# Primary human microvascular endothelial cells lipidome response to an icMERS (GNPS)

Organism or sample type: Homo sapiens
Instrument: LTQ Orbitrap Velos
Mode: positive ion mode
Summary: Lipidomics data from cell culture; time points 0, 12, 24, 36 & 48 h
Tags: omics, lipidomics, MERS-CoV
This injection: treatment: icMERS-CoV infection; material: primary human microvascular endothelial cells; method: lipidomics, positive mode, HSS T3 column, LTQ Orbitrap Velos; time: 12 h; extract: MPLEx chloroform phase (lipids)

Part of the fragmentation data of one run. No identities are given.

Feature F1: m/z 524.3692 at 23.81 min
507.3863 <27>  506.4097 <1000>  469.1542 <772>  239.0441 <21>  184.0677 <239>

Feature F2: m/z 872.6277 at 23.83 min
855.6497 <1000>  855.0325 <124>  811.5827 <27>  547.3151 <24>  485.3080 <23>  441.3401 <44>  397.2242 <20>  353.2687 <55>  335.3026 <27>  309.2880 <580>

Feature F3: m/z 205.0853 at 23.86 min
187.2155 <103>  149.0929 <1000>  138.0902 <21>  135.1532 <240>  121.1165 <57>  109.1354 <44>  107.1411 <61>

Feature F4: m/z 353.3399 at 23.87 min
353.3449 <152>  335.2932 <47>  317.3197 <46>  247.2419 <47>  233.2257 <82>  207.2105 <65>  205.1947 <72>  193.1945 <153>  191.1790 <337>  179.1789 <85>  177.1635 <114>  167.1425 <52>  165.1634 <174>  163.1479 <85>  151.1477 <675>  149.1320 <279>  137.1322 <464>  135.1165 <121>  127.1115 <189>  125.1320 <162>  125.0956 <49>  123.1165 <718>  121.1009 <83>  111.1164 <512>  109.1008 <1000>  107.0852 <62>  97.1006 <446>  95.0850 <395>

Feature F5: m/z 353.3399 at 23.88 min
336.3039 <159>  317.3602 <750>  309.3466 <175>  307.3459 <56>  297.2823 <49>  293.3538 <87>  291.3152 <124>  279.3401 <49>  275.3367 <169>  233.2799 <226>  225.2707 <43>  209.2141 <68>  207.2223 <195>  205.2184 <77>  193.1878 <710>  191.1864 <481>  179.2064 <251>  167.1924 <64>  165.1748 <433>  151.1641 <1000>  137.1328 <433>  127.1079 <146>  125.1026 <230>  123.1215 <646>  111.1042 <267>  109.1139 <717>  97.1266 <213>  95.1147 <322>

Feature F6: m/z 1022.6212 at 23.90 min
1005.9045 <681>  1004.9828 <1000>  994.9954 <97>  991.3355 <99>  987.7485 <320>  986.8878 <179>  977.2156 <112>  953.6617 <124>  945.0981 <117>  942.5869 <137>  908.9720 <101>  901.5827 <114>  885.4907 <109>  876.0729 <238>  867.2790 <180>  852.6940 <135>  821.4541 <109>  805.5264 <96>  803.6771 <95>  785.9063 <200>  738.3813 <168>  659.3444 <134>  618.5215 <161>  608.0918 <118>  580.4022 <96>  385.3948 <169>  310.2691 <94>  309.3171 <473>

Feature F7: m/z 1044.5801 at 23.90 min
1004.5524 <63>  879.7661 <51>  795.6509 <54>  774.6732 <54>  739.9838 <59>  660.1025 <56>  593.4337 <53>  496.5427 <78>  476.2803 <55>  460.8939 <52>  419.3418 <49>  409.3098 <59>  309.2777 <406>  283.2621 <287>  281.7825 <57>  240.2567 <58>  227.1998 <1000>  221.0543 <53>  218.9952 <55>  199.1325 <203>  186.9105 <52>  171.1373 <693>  146.8244 <49>

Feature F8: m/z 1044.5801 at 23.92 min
1027.7389 <1000>  1026.9281 <151>  1009.6876 <94>  1008.8526 <44>  1006.9956 <24>  983.6281 <48>  971.6754 <44>  961.1437 <40>  953.5970 <27>  877.5739 <90>  875.6013 <24>  759.6442 <27>  743.5344 <24>  741.6312 <23>  725.9553 <27>  724.3542 <24>  723.5298 <89>  719.6627 <33>  613.3407 <23>  609.3403 <28>  593.4225 <48>  554.9169 <36>  546.4758 <26>  447.3306 <28>  438.9732 <31>  285.2312 <37>  283.2455 <70>  227.2365 <161>

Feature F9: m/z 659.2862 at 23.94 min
650.9900 <81>  642.6010 <203>  641.5991 <285>  640.8716 <85>  629.4788 <56>  624.3928 <70>  623.3818 <63>  599.7510 <204>  598.6712 <223>  597.8289 <75>  584.5421 <86>  547.4088 <276>  546.4374 <663>  545.4965 <225>  520.5547 <58>  519.4124 <191>  518.4926 <57>  488.5010 <50>  487.4780 <116>  462.4667 <170>  461.4414 <1000>  460.4516 <468>  391.1801 <51>  349.2979 <60>  309.3185 <53>  138.1432 <51>

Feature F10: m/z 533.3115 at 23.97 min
477.2646 <120>  473.2984 <248>  421.3117 <401>  420.3015 <1000>  419.2979 <245>  407.0857 <119>  405.3160 <178>  392.3295 <139>  378.3060 <309>  377.3008 <139>  342.2921 <112>  217.1802 <115>  204.7924 <133>  180.0518 <125>  149.0598 <189>  98.9381 <95>  98.8824 <116>  90.0946 <135>

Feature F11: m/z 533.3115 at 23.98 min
525.0128 <115>  517.3062 <58>  516.3907 <232>  515.4719 <1000>  514.4503 <116>  501.4987 <50>  498.3984 <55>  497.5272 <119>  488.3719 <43>  487.4120 <68>  477.3342 <65>  475.3565 <199>  474.2761 <70>  473.3376 <149>  457.4208 <71>  445.5292 <47>  421.4065 <412>  420.3312 <876>  419.3667 <175>  405.4438 <132>  403.4250 <63>  392.3445 <142>  379.3524 <102>  378.3523 <121>  377.3776 <115>  309.3219 <74>  308.3507 <44>  265.2356 <41>

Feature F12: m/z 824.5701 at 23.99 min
807.6033 <1000>  806.9679 <104>  309.2775 <311>  227.1822 <29>

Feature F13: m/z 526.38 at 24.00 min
526.3746 <738>  508.3658 <162>  470.1200 <289>  469.1151 <43>  465.2328 <68>  239.0459 <35>  186.0772 <250>  185.0766 <390>  184.0730 <1000>  106.1104 <23>  105.1099 <135>  104.1066 <414>

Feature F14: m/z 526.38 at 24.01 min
509.3810 <59>  508.3831 <1000>  507.4439 <39>  506.4114 <32>  470.1101 <102>  468.9241 <24>  186.0283 <48>  185.0468 <71>  184.0255 <145>

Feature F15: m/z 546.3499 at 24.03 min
529.4999 <148>  528.5081 <199>  511.5365 <43>  510.4500 <34>  487.3477 <1000>  427.3374 <21>  210.1687 <22>

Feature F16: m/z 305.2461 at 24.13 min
305.2462 <535>  249.0673 <119>  231.1740 <53>  217.1582 <83>  203.1430 <199>  189.1271 <110>  179.1064 <125>  177.1274 <76>  175.1114 <1000>  165.0907 <646>  163.1117 <75>  161.0957 <200>  151.0750 <887>  149.0958 <272>  149.0593 <87>  147.0801 <304>  137.0597 <56>  135.0802 <743>  133.0644 <133>  123.1166 <120>  123.0802 <60>  123.0437 <78>  121.0646 <48>  109.1008 <199>  107.0487 <149>  97.1008 <50>  95.0850 <96>  91.0536 <79>

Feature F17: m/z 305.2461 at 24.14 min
288.2610 <22>  287.2515 <871>  259.2923 <63>  249.2449 <47>  247.2693 <29>  235.2757 <38>  231.1369 <103>  221.2460 <55>  219.2782 <22>  217.2041 <111>  207.2383 <23>  205.2057 <33>  203.1382 <156>  193.1721 <39>  191.0999 <47>  189.2028 <53>  179.2142 <62>  177.1386 <255>  175.0922 <1000>  165.1063 <328>  163.1331 <131>  161.0546 <27>  151.0781 <198>  149.1272 <242>  135.0515 <304>  125.1563 <23>  109.0733 <58>  83.1105 <169>

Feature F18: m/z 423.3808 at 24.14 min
405.3715 <1000>  387.3612 <168>  263.2363 <47>  233.2265 <72>  205.1946 <77>  193.1944 <42>  191.1790 <131>  179.1799 <38>  177.1634 <89>  165.1634 <94>  163.1478 <139>  151.1478 <356>  149.1322 <125>  140.1431 <66>  139.1114 <99>  137.1322 <198>  137.0960 <70>  135.1167 <67>  127.1115 <53>  125.1320 <64>  123.1165 <366>  121.1009 <87>  111.1164 <158>  111.0800 <118>  109.1008 <510>  107.0850 <37>  97.1007 <143>  95.0851 <217>

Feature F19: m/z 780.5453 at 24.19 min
309.2778 <1000>  227.2001 <115>  171.1376 <116>  155.0699 <27>  133.0856 <43>  111.0436 <24>  99.0436 <26>

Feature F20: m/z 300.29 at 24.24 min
291.8702 <20>  284.2798 <28>  283.2917 <374>  282.3193 <1000>  270.3308 <226>  268.1611 <23>  265.2732 <42>  263.8797 <32>  247.2778 <20>  245.1622 <29>  244.1674 <78>  243.1979 <36>  240.0437 <85>  187.2399 <33>  150.1133 <55>  149.1547 <76>  140.1111 <27>

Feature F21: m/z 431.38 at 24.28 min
414.4587 <89>  413.4183 <428>  403.4847 <58>  387.3162 <34>  386.2952 <56>  376.2605 <30>  375.2103 <354>  373.4608 <50>  371.1525 <35>  343.0346 <44>  329.3242 <58>  319.1611 <44>  309.1256 <34>  244.0848 <1000>  228.1859 <226>  227.2352 <46>  226.1932 <63>  209.1998 <126>  208.2336 <34>  198.1850 <49>  191.1205 <117>  181.2258 <39>  173.1268 <337>  163.1913 <99>  131.1385 <59>  123.0950 <47>  109.1258 <39>  107.0768 <39>

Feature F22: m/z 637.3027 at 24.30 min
637.3005 <298>  581.2399 <1000>  525.1782 <378>  469.1163 <47>  393.0853 <179>  353.1870 <58>  337.0228 <71>

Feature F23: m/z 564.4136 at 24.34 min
547.4744 <451>  546.5626 <87>  509.4057 <43>  508.4139 <415>  481.4145 <85>  480.4489 <1000>  309.3250 <91>  283.2861 <27>  282.3153 <41>

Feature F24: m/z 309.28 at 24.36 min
291.2844 <1000>  277.2341 <22>  273.2766 <175>  263.3167 <144>  253.2343 <67>  251.2456 <37>  239.2201 <71>  225.1830 <98>  221.2156 <52>  211.2427 <72>  207.1650 <100>  205.2239 <28>  197.2008 <69>  193.2022 <82>  189.2422 <28>  183.1491 <113>  181.1750 <30>  179.1697 <101>  169.1155 <31>  165.1790 <193>  155.1247 <34>  151.1555 <80>  137.1485 <90>  123.1154 <85>  111.1297 <51>  109.1351 <62>  83.1168 <25>  69.0837 <22>

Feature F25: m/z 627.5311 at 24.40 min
610.4007 <701>  609.4968 <136>  582.4302 <21>  571.0417 <26>  569.4959 <22>  515.3468 <40>  395.3551 <23>  341.2948 <1000>  339.3592 <88>  284.2163 <48>  283.2392 <39>  269.2457 <65>  203.2231 <27>

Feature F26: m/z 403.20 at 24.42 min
386.1913 <56>  385.3180 <373>  384.3544 <38>  375.2791 <22>  361.2996 <33>  357.4089 <23>  348.1860 <45>  347.1191 <1000>  345.4038 <55>  329.0751 <150>  303.3333 <26>  300.3485 <31>  291.1429 <58>  283.3309 <77>  281.2798 <24>  273.1396 <22>  263.2511 <37>  253.1107 <33>  249.1873 <37>  235.2414 <33>  217.1936 <21>  203.2456 <22>  193.2470 <24>  191.2089 <23>  151.1312 <38>  149.1689 <51>  137.1660 <29>  123.1051 <53>

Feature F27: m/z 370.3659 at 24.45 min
370.3677 <1000>  352.3563 <626>  342.3632 <149>  341.3606 <28>  340.3575 <18>  335.2958 <34>  324.3257 <103>  310.3147 <30>  309.2775 <94>  267.2664 <44>  256.2605 <30>  240.7865 <21>  190.1506 <18>  183.1735 <23>  151.1495 <20>  140.1028 <16>  128.1101 <19>  127.1116 <31>  123.1162 <43>  116.0701 <25>  109.1008 <30>  106.0858 <155>  99.0799 <20>  97.1005 <34>  95.0850 <29>

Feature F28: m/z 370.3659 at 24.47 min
353.2814 <460>  352.3490 <1000>  342.4243 <45>  335.3865 <28>  325.3595 <25>  324.3400 <115>  314.2895 <36>  309.3532 <42>

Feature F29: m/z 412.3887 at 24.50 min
395.3784 <837>  394.3908 <1000>  393.4241 <137>  384.3977 <56>  383.3870 <35>  378.3738 <34>  377.3987 <60>  376.4574 <95>  367.3367 <101>  357.3322 <45>  356.3989 <271>  355.2986 <66>  353.3378 <50>  352.3292 <71>  349.4215 <66>  338.1658 <53>  336.3465 <43>  324.3802 <79>  310.3413 <33>  290.2151 <81>  289.2654 <88>  269.2015 <68>  268.2719 <32>  238.2959 <30>  234.2431 <37>  214.2506 <49>  149.1021 <37>  141.0091 <32>

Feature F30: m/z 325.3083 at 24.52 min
325.3083 <1000>  307.2982 <143>  307.2610 <36>  289.2884 <59>  193.1943 <43>  191.1794 <71>  179.1795 <41>  177.1633 <57>  165.1635 <88>  163.1478 <82>  151.1478 <116>  149.1320 <92>  139.1113 <66>  137.1322 <155>  135.1166 <89>  135.0802 <77>  129.0906 <53>  125.1321 <62>  125.0954 <35>  123.1166 <305>  121.1009 <108>  111.1164 <137>  111.0804 <34>  109.1008 <310>  107.0853 <71>  99.0800 <66>  97.1007 <184>  95.0850 <243>

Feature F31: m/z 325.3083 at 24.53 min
308.2353 <68>  307.2951 <1000>  298.3581 <67>  289.2755 <230>  280.2242 <27>  279.2735 <26>  269.1945 <39>  267.2598 <45>  251.1907 <33>  249.1732 <40>  205.1861 <52>  193.2057 <28>  191.1645 <50>  181.1436 <46>  179.1995 <36>  177.1495 <27>  165.1426 <64>  163.1813 <39>  153.0703 <27>  151.1516 <36>  149.1856 <28>  139.1609 <27>  137.0854 <100>  125.0968 <29>  123.1141 <114>  109.0685 <59>  97.0905 <34>  95.0882 <55>

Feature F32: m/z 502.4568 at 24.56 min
485.3514 <28>  391.2580 <21>  390.3481 <1000>  389.3383 <93>  363.3428 <467>  251.1869 <28>  140.1354 <76>

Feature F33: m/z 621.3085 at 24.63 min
613.0128 <41>  612.3882 <101>  604.4504 <24>  603.5518 <73>  602.5924 <25>  566.2784 <253>  565.2791 <1000>  563.6278 <22>  561.6417 <25>  509.3466 <25>  508.6815 <22>

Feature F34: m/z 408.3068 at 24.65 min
406.3624 <302>  391.3647 <646>  390.4036 <1000>  389.4169 <180>  380.3810 <45>  376.2792 <32>  372.3615 <90>  363.3772 <232>  362.3673 <596>  352.3654 <61>  351.4199 <34>  350.4320 <69>  349.3858 <39>  296.1947 <32>  295.1909 <32>  294.2642 <67>  266.2094 <632>  254.2953 <32>  251.2190 <32>  250.2274 <952>  249.1811 <215>  248.2395 <70>  222.1704 <236>  221.1791 <867>  220.2073 <164>  165.1708 <39>  124.1367 <36>  123.1375 <79>

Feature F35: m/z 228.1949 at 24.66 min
228.1951 <538>  211.1689 <262>  210.1848 <575>  193.1582 <607>  175.1477 <1000>  165.1633 <46>  155.1065 <35>  151.1476 <147>  151.1113 <59>  149.1321 <85>  147.1166 <119>  137.0959 <109>  135.1166 <76>  133.1008 <185>  129.0906 <55>  125.0955 <39>  123.1165 <77>  123.0801 <52>  121.1010 <47>  119.0851 <132>  111.1163 <55>  111.0801 <83>  109.1008 <507>  107.0851 <47>  105.0694 <44>  97.1007 <179>  97.0645 <52>  95.0850 <520>

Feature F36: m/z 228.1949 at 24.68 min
211.1890 <1000>  210.2247 <137>  193.1712 <803>  175.1661 <332>  151.1552 <25>  129.1650 <22>  109.1492 <26>

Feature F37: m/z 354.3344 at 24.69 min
338.3019 <1000>  337.3429 <557>  327.3334 <117>  326.3329 <49>  320.2740 <337>  319.3141 <48>  302.2979 <53>  299.1205 <91>  268.1812 <21>  267.1120 <27>  254.2743 <21>  242.1948 <26>  240.2119 <21>  239.2410 <42>  228.1916 <21>  194.1982 <21>  111.0870 <42>  97.1096 <33>

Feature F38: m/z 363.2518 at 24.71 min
346.2430 <53>  345.2979 <616>  327.2630 <50>  321.3636 <42>  317.3049 <36>  307.2588 <118>  305.1971 <139>  293.2277 <36>  279.3223 <44>  265.2052 <140>  251.1829 <222>  249.1952 <32>  247.0748 <1000>  237.1726 <64>  223.1794 <32>  219.2189 <52>  209.2337 <32>  205.1975 <38>  195.2087 <45>  193.2186 <44>  177.1830 <38>  163.1940 <36>  151.0915 <67>  149.0986 <160>  137.1445 <33>  123.1278 <56>  109.1017 <57>  99.1131 <427>

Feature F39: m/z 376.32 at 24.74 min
359.2170 <376>  358.3086 <839>  357.3041 <50>  341.2847 <64>  320.2256 <61>  302.2732 <101>  294.1829 <58>  293.1523 <202>  292.0562 <91>  277.2161 <44>  275.3362 <45>  250.2222 <193>  236.2428 <94>  235.2645 <49>  167.1219 <46>  157.0540 <65>  155.1009 <53>  149.1854 <54>  137.1426 <48>  131.0468 <1000>  126.9167 <48>  123.0809 <69>  113.0589 <421>  111.1366 <56>  99.0561 <60>  97.1103 <84>  85.1170 <111>  83.1002 <138>

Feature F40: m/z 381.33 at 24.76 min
364.3122 <158>  363.3108 <1000>  353.3176 <41>  345.3075 <72>  335.3138 <346>  325.2436 <108>  323.2515 <31>  321.3535 <41>  307.2725 <37>  269.0784 <234>  237.2199 <21>  195.1954 <27>  153.1231 <24>  123.1432 <25>

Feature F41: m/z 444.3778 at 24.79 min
434.6772 <71>  427.3102 <755>  426.3261 <1000>  416.4577 <100>  409.3167 <63>  408.3931 <72>  400.3984 <86>  399.3768 <208>  391.4677 <93>  389.2229 <88>  388.2670 <278>  381.3873 <91>  333.3073 <114>  328.2134 <159>  318.2986 <178>  317.2294 <76>  314.3373 <91>  311.3844 <245>  293.3069 <99>  285.0925 <90>  258.1926 <60>  257.2972 <75>  254.9337 <105>  232.0710 <60>  195.1562 <63>  149.0755 <126>  123.0313 <118>  111.1012 <83>

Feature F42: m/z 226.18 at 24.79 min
226.1798 <1000>  209.1531 <234>  208.1691 <238>  198.1849 <58>  191.1426 <128>  181.1581 <52>  180.1742 <100>  180.1380 <10>  173.1321 <329>  163.1477 <147>  149.1321 <46>  147.1165 <28>  142.1224 <10>  135.1166 <12>  131.0854 <42>  128.1068 <10>  127.0749 <9>  125.0956 <17>  121.1007 <39>  114.0909 <14>  111.0802 <25>  109.1008 <21>  107.0851 <79>  97.1005 <10>  97.0643 <13>  95.0850 <82>  93.0694 <28>  91.0538 <10>

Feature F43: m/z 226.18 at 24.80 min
209.1520 <542>  208.1724 <1000>  191.1775 <383>  173.1375 <356>  163.1597 <39>  149.1401 <20>  95.1269 <26>

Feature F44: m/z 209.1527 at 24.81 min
192.2003 <72>  191.1294 <1000>  173.1284 <615>  167.0708 <166>  163.1176 <143>  153.1242 <44>  149.1469 <276>  147.1439 <57>  139.1024 <30>  135.1418 <29>  133.1123 <24>  127.0936 <21>  125.0799 <37>  121.0994 <31>  109.0864 <32>  99.1366 <24>  95.1120 <80>

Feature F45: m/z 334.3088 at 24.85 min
334.3091 <1000>  316.2990 <160>  306.3146 <95>  236.2005 <91>  226.1796 <54>  222.1849 <71>  218.1898 <63>  212.1640 <37>  208.1691 <126>  204.1742 <60>  194.1900 <47>  194.1535 <96>  190.1586 <61>  180.1743 <375>  169.1584 <96>  166.1587 <254>  155.1427 <109>  152.1430 <34>  141.1272 <167>  138.1276 <57>  137.1323 <43>  127.1115 <148>  124.1118 <58>  123.1166 <116>  110.0961 <33>  109.1009 <146>  97.1007 <34>  95.0850 <138>

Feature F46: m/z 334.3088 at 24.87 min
334.3106 <138>  317.2667 <24>  316.2967 <1000>  306.2432 <27>  260.2224 <35>  248.2050 <32>  246.2037 <41>  236.2126 <38>  232.2428 <50>  222.1831 <44>  218.2296 <45>  208.1711 <286>  206.1449 <29>  204.1659 <48>  194.1311 <217>  192.1331 <23>  190.1474 <37>  180.1827 <114>  168.1537 <43>  154.0542 <36>  152.1257 <24>  141.0966 <114>  137.1525 <34>  127.0944 <78>  123.1064 <45>  109.0869 <29>  81.0608 <33>

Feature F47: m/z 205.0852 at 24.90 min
187.2203 <59>  177.1820 <44>  163.0893 <103>  149.0202 <1000>  147.1727 <27>  135.1242 <236>  95.1078 <56>  93.1198 <27>

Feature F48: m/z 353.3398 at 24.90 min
335.3280 <46>  317.3196 <64>  275.2726 <48>  233.2262 <106>  219.2112 <45>  205.1946 <73>  193.1946 <154>  191.1790 <360>  179.1792 <82>  177.1635 <126>  167.1428 <78>  165.1633 <240>  163.1479 <114>  151.1478 <694>  149.1321 <318>  139.1481 <42>  137.1322 <505>  135.1165 <120>  127.1113 <201>  125.1321 <160>  125.0957 <53>  123.1165 <783>  121.1008 <104>  111.1164 <515>  109.1008 <1000>  107.0852 <52>  97.1007 <459>  95.0850 <416>

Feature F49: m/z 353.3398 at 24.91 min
336.3901 <94>  335.3363 <1000>  317.3416 <756>  309.3162 <258>  293.3035 <159>  291.3403 <116>  275.3370 <137>  247.2503 <101>  233.2501 <197>  211.2396 <90>  205.2156 <111>  193.1949 <657>  191.1871 <449>  179.2271 <281>  177.1849 <111>  165.1408 <472>  151.1330 <974>  149.1721 <96>  139.1276 <116>  137.1192 <382>  127.1048 <175>  125.1039 <204>  123.1113 <621>  111.1081 <219>  109.1189 <678>  97.1165 <276>  95.1191 <343>  83.1133 <118>

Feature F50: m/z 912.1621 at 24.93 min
895.6760 <32>  894.9681 <89>  652.6535 <57>  651.5984 <171>  650.6947 <32>  556.1237 <259>  538.1275 <1000>  510.1395 <26>  339.9748 <112>  283.0279 <64>  227.1504 <37>

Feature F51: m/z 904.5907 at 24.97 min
887.6479 <1000>  886.7915 <585>  875.1953 <103>  872.5711 <88>  869.8118 <87>  867.4293 <52>  827.5975 <191>  820.5057 <69>  819.6489 <58>  817.4765 <119>  784.7646 <65>  775.8474 <54>  752.5091 <90>  744.6451 <141>  719.7876 <67>  687.2644 <250>  645.5976 <137>  644.7837 <110>  641.5461 <122>  627.4261 <127>  591.4514 <53>  487.3340 <71>  441.3087 <220>  297.2655 <370>  287.0919 <123>  283.1930 <91>  255.2434 <106>  227.2631 <56>
